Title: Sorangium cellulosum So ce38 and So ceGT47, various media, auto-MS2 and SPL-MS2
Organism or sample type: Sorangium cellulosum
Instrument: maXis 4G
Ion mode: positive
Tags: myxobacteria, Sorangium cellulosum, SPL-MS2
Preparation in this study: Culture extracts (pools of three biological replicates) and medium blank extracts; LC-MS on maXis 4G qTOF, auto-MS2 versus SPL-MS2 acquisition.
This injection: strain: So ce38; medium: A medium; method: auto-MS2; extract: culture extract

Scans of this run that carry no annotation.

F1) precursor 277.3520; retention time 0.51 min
239.1060,23 / 259.0385,14 / 261.0744,100 / 262.0758,14

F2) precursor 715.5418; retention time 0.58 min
239.1062,100 / 240.1108,14 / 241.1045,9 / 261.0885,5 / 477.2038,15 / 478.2026,5

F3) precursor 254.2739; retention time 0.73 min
166.1332,4 / 167.1186,27 / 180.0512,8 / 194.1292,39 / 195.1135,100 / 196.1165,16 / 212.1360,4 / 220.1098,7 / 237.1355,5

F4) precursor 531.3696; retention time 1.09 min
152.0576,30 / 153.0600,4 / 248.0725,5 / 266.0883,100 / 267.0900,18 / 268.0956,5

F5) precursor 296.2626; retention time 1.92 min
164.0935,100 / 165.0955,11 / 292.8573,4

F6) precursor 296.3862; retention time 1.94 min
164.0937,100 / 165.0974,9 / 292.5224,4

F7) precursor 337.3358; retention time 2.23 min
177.1024,11 / 205.0975,100 / 206.1004,17 / 261.1549,3

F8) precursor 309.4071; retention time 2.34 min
163.0501,5 / 173.1284,10 / 177.0661,4 / 177.1024,10 / 178.1084,3 / 201.1242,3 / 204.1344,16 / 205.0973,100 / 206.1010,10 / 303.2023,4

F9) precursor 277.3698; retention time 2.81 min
208.1463,6 / 213.1233,100 / 214.1262,16 / 226.1543,9 / 254.1499,12 / 255.1553,5

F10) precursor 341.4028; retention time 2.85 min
213.1220,11 / 235.1213,6 / 253.1666,5 / 270.8222,5 / 277.1899,100 / 277.2260,5 / 278.1924,7 / 303.1482,7 / 314.6895,5 / 320.1744,9
334.1978,7

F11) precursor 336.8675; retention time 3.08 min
149.0745,3 / 163.0505,5 / 177.0666,4 / 177.1024,8 / 205.0971,100 / 206.1012,16 / 223.1078,10 / 233.1631,4 / 308.9362,2 / 318.8624,4
331.7044,4 / 335.2094,3

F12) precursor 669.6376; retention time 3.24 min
197.1307,2 / 198.1243,4 / 213.1599,15 / 214.1618,3 / 226.1189,29 / 227.1192,3 / 243.1087,5 / 244.0921,3 / 261.1190,10 / 312.2286,4
340.1614,3 / 341.1462,10 / 358.1712,100 / 359.1736,16 / 457.2404,14 / 458.2406,3
